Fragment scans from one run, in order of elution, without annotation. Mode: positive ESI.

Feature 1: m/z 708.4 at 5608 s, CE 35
strong (>30%): 427.0 663.4
medium (5-30%): 331.4 349.2 409.2 607.4 672.9 689.5 690.9
weak (<5%): 247.1 319.4 650.5 664.5 676.8

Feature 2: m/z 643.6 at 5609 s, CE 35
strong (>30%): 335.5 336.5 415.3 625.5
medium (5-30%): 207.3 252.9 281.0 285.4 293.2 308.8 325.2 326.2 353.2 391.2 392.5 413.4 414.2 420.1 424.0 429.1 440.1 463.7 471.3 511.4 585.4 597.4 607.3 626.5

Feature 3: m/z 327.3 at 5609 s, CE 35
strong (>30%): 310.2
medium (5-30%): 214.1 250.2
weak (<5%): 282.4

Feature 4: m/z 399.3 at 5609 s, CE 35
strong (>30%): 144.9 220.1 238.2 346.2 382.3
medium (5-30%): 127.1 127.9 146.0 218.2 219.1 237.1 255.0 256.3 264.5 282.2 306.3 311.3 318.1 328.3 333.2 334.3 354.1 364.3 369.2 383.2 384.9
weak (<5%): 352.2 356.0

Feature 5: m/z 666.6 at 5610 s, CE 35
strong (>30%): 287.0 417.6 535.2 649.5
medium (5-30%): 223.3 231.9 250.9 309.2 338.1 405.2 445.3 459.4 463.3 490.9 495.3 573.5 577.3 581.6 589.4 596.8 606.7 607.5 621.5 631.3 632.3 636.0 639.2 645.3

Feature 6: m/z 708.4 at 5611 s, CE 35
strong (>30%): 427.2 663.4
medium (5-30%): 247.1 303.1 319.0 331.3 349.2 426.5 607.2 661.5 672.5 689.4

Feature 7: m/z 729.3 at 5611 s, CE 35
strong (>30%): 274.5 285.6 311.2 347.2 387.0 484.3 531.6 581.3 582.3 609.6 626.5 649.2 657.9 675.2 683.0 710.7 711.3
medium (5-30%): 234.0 309.5 396.3 425.6 457.3 563.6 647.5 655.2 661.4 671.5 700.6

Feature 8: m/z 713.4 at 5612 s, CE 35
strong (>30%): 449.3 467.3
medium (5-30%): 468.4 629.2
weak (<5%): 377.2 694.9

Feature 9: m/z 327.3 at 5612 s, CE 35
strong (>30%): 310.2
medium (5-30%): 213.9 250.2 282.2 292.2
weak (<5%): 227.9

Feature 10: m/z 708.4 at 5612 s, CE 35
strong (>30%): 663.3
medium (5-30%): 427.0 428.1 607.4 664.4 691.3
weak (<5%): 314.4

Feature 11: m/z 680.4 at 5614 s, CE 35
strong (>30%): 399.1
medium (5-30%): 309.2 333.1 345.3 644.6 645.2 662.4
weak (<5%): 661.3

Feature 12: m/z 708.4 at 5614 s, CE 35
strong (>30%): 427.1 663.4
medium (5-30%): 319.3 331.2 349.2 409.0 607.3 672.8 690.5
weak (<5%): 247.0 689.3

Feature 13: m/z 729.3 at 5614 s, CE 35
strong (>30%): 374.9 567.6 581.3 594.2 638.9 670.6 693.9 698.4 711.4 712.2
medium (5-30%): 349.0 387.0 427.4 474.6 491.4 509.3 565.4 567.0 573.3 585.5 589.2 596.9 615.1 633.4 668.3 675.4 694.6 710.6

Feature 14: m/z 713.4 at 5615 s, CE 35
strong (>30%): 449.3 467.3
medium (5-30%): 695.3
weak (<5%): 468.3

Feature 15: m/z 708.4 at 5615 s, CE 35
strong (>30%): 427.0 428.0 663.3 664.5
medium (5-30%): 349.3 409.9 419.4 553.4 607.4 608.5 649.4 673.2 691.7
weak (<5%): 313.2 320.2 434.5 579.3

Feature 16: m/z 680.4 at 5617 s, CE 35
strong (>30%): 399.1
medium (5-30%): 237.2 345.3 645.1
weak (<5%): 246.9

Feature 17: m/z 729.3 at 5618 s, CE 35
strong (>30%): 457.3 489.6 587.5 627.4 655.5 661.4 667.2 669.4 671.6 693.1 694.7 710.3 711.2
medium (5-30%): 227.0 239.2 252.9 322.1 444.4 473.0 513.6 543.2 557.7 569.3 585.8 602.7 622.5 623.4 639.1

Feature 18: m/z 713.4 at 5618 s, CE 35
strong (>30%): 449.3 467.3
medium (5-30%): 450.3 468.4 629.2

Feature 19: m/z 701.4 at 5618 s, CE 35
strong (>30%): 262.9 267.2 293.0 325.4 331.2 334.5 402.4 403.6 437.3 455.2 517.8 525.4 539.1 567.2 571.3 599.4 613.5 615.2 630.2 631.1 642.3 643.5 658.3 668.3 682.8 683.5 684.5
medium (5-30%): 640.9

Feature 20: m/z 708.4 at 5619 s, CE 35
strong (>30%): 427.0 428.0 663.3 664.3
medium (5-30%): 319.3 331.2 332.2 349.3 409.8 442.0 607.3 608.4 673.1 674.2 691.3
weak (<5%): 659.4 677.1

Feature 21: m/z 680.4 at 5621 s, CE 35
strong (>30%): 399.2
weak (<5%): 345.3

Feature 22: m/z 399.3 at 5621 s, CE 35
strong (>30%): 144.9 237.1 333.3 345.3 363.3 381.3
medium (5-30%): 127.0 163.1 217.1 219.2 235.1 255.1 291.2 299.4 309.2 315.3 317.3 321.3 327.2
weak (<5%): 185.1 305.1

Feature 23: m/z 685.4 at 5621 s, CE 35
strong (>30%): 421.3
medium (5-30%): 341.1 429.0 430.1
weak (<5%): 342.1 439.4

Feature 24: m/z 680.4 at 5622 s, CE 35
strong (>30%): 399.1 400.2 663.5
medium (5-30%): 237.2 247.1 313.0 345.9 346.5 385.2 407.1 411.4 425.4 509.4 551.4 621.7 645.0 645.7
weak (<5%): 238.2 291.5 307.4 308.3 391.3 535.4 625.3 627.6 632.5 662.4

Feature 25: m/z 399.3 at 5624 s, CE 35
strong (>30%): 144.9 237.2 333.3 345.3 381.2
medium (5-30%): 126.9 135.1 219.1 235.1 255.0 291.3 299.2 305.3 317.3 321.2 327.2 363.2
weak (<5%): 163.1 217.1 303.2 315.3

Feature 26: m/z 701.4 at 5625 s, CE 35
strong (>30%): 437.2 641.4 669.5 683.4
medium (5-30%): 250.9 254.2 265.2 281.0 318.0 369.2 432.2 447.1 457.4 513.6 582.4 615.1 619.1 619.7 629.1 630.2 631.4 633.2 644.0 652.2 658.7 667.3 682.6 684.1

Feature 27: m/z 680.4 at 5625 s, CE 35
strong (>30%): 399.1 400.2
medium (5-30%): 247.0 364.4 493.5 645.0 646.1 662.9 663.6
weak (<5%): 650.6

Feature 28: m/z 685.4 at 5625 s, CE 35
strong (>30%): 421.2
medium (5-30%): 429.0 430.0 439.4
weak (<5%): 287.1 341.0

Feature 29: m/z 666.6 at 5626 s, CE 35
strong (>30%): 287.1 534.9 609.2 610.3 648.5
medium (5-30%): 209.1 245.2 256.3 269.1 337.2 423.0 429.6 473.3 489.6 497.0 501.6 517.4 546.3 599.6 603.2 606.5 608.0 620.6 621.4 634.6 635.4 649.5 666.6

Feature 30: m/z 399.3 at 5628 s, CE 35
strong (>30%): 237.1 333.3 345.3 363.2 381.2
medium (5-30%): 126.9 145.0 219.2 235.1 255.0 291.3 305.3 317.3 321.3 327.3
weak (<5%): 149.0 163.1 299.4 303.2 315.2 380.6

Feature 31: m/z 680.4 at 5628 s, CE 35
strong (>30%): 399.2 400.2
medium (5-30%): 363.2 645.7 663.6
weak (<5%): 248.1 309.3 310.5 318.4 351.2 621.3

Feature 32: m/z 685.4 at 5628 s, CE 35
strong (>30%): 421.3
medium (5-30%): 429.0 430.0 439.3

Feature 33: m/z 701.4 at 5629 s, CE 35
strong (>30%): 303.0 405.6 437.1 582.6 642.4 656.3 684.1 685.3 701.7
medium (5-30%): 197.0 227.1 340.8 355.3 363.1 379.4 415.4 421.3 479.1 482.0 495.5 523.2 561.5 593.2 610.3 618.5 650.8 657.3 671.2

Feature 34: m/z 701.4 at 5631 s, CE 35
strong (>30%): 437.1 673.6 683.5 684.7 685.3
medium (5-30%): 267.1 284.3 296.3 303.0 331.2 334.3 384.9 389.4 395.9 408.2 428.5 453.4 475.3 488.4 511.5 528.0 530.3 563.6 583.4 598.1 613.0 642.2 666.6

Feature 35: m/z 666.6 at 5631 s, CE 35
strong (>30%): 287.1 598.9 609.6 610.3 614.0 648.5
medium (5-30%): 279.0 295.2 309.4 331.3 336.4 387.3 416.4 463.7 493.6 497.3 535.2 553.4 579.1 581.2 592.3 606.4 616.9 617.6 620.5 630.4 649.8 651.4

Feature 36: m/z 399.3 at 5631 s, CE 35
strong (>30%): 144.9 238.3 334.4 346.2 364.3 382.2
medium (5-30%): 126.9 127.9 145.8 219.3 220.2 236.1 237.3 255.2 256.1 292.3 300.3 306.2 318.3 322.3 328.3 351.0
weak (<5%): 135.9 171.7 305.5 333.2 384.8

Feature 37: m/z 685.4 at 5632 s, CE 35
strong (>30%): 421.3
medium (5-30%): 422.3 431.1
weak (<5%): 287.1 439.3

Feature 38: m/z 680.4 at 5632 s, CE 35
strong (>30%): 345.1 399.4 400.4 401.2 483.7 647.0 663.6 664.5 665.4
medium (5-30%): 249.0 255.1 302.2 307.4 309.5 317.2 318.0 324.6 329.7 341.1 411.4 469.6 489.2 506.2 524.4 633.0 640.1 646.0 650.6

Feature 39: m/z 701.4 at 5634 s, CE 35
strong (>30%): 430.6 437.2 471.3 509.7 683.6 684.4 685.2 701.3
medium (5-30%): 247.7 267.1 281.7 312.1 341.3 409.6 432.9 447.2 473.4 503.1 541.6 564.5 569.1 575.1 603.0 616.8 618.4 631.3 669.0 673.7

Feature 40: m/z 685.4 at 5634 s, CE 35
strong (>30%): 421.3
medium (5-30%): 422.3 431.0 439.3
weak (<5%): 287.1

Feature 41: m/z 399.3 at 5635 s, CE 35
strong (>30%): 346.3 382.3
medium (5-30%): 126.9 144.3 145.0 146.0 164.3 220.3 237.1 238.3 255.2 256.2 300.3 316.3 318.2 322.2 328.3 334.4 341.1 364.3
weak (<5%): 218.3 219.2 236.2 304.3

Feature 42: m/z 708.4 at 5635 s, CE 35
strong (>30%): 427.0 663.5
medium (5-30%): 331.0 372.0 521.1 607.5 634.0 677.0 689.5
weak (<5%): 255.0 429.3 512.6 535.4 662.6 672.6

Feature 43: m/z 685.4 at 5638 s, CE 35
strong (>30%): 421.2 422.3
medium (5-30%): 287.1 431.0
weak (<5%): 343.1 430.0 626.2

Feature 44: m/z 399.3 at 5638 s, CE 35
strong (>30%): 238.1 334.3 346.2 382.3
medium (5-30%): 127.0 128.0 145.0 146.0 150.0 220.3 236.4 237.2 255.2 256.2 292.3 300.2 308.3 310.1 318.2 322.5 328.3 333.2 354.4 364.2 369.2 381.6 385.3
weak (<5%): 311.3

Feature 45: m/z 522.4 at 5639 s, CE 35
strong (>30%): 184.0 504.4

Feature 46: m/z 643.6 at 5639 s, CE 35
strong (>30%): 335.4 336.3 625.4
medium (5-30%): 207.2 221.2 235.1 266.9 308.4 337.3 348.3 356.4 357.8 361.5 371.3 372.2 385.1 465.6 497.1 503.3 519.3 527.5 545.4 582.3 584.5 587.1 601.6 626.3 643.5

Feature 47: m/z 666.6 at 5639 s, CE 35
strong (>30%): 287.0 535.1 649.3 650.2
medium (5-30%): 205.2 261.2 288.2 301.2 325.3 327.3 382.2 389.3 401.2 429.0 433.3 440.1 443.2 451.1 477.1 490.9 537.1 547.4 579.4 589.8 598.3 607.0 631.2 635.1

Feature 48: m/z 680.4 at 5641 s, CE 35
strong (>30%): 399.1
medium (5-30%): 363.3
weak (<5%): 345.1 662.6

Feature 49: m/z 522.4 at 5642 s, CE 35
strong (>30%): 184.0 504.4

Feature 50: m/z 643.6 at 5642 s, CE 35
strong (>30%): 335.4 336.5 625.1
medium (5-30%): 271.6 285.3 298.6 333.6 351.3 358.0 397.4 445.8 453.3 478.2 529.3 569.0 583.3 584.5 599.3 611.4 612.2 625.9 626.5
weak (<5%): 283.3 287.1 356.1 472.3 579.9 585.1

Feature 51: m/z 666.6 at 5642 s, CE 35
strong (>30%): 287.1 535.1 649.3
medium (5-30%): 238.2 300.3 326.9 336.1 387.3 401.3 417.2 429.2 443.1 451.6 453.1 497.3 518.8 523.3 533.3 548.4 549.5 563.4 565.1 590.6 600.6 607.8 611.4 630.9 650.1

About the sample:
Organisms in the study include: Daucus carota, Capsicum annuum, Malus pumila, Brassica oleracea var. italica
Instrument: LTQ-FT (Thermo Fisher Scientific)
Sample: tissue: fruit; organism: Capsicum annuum; isolate: KDRI2022_SE62_KP008
Project: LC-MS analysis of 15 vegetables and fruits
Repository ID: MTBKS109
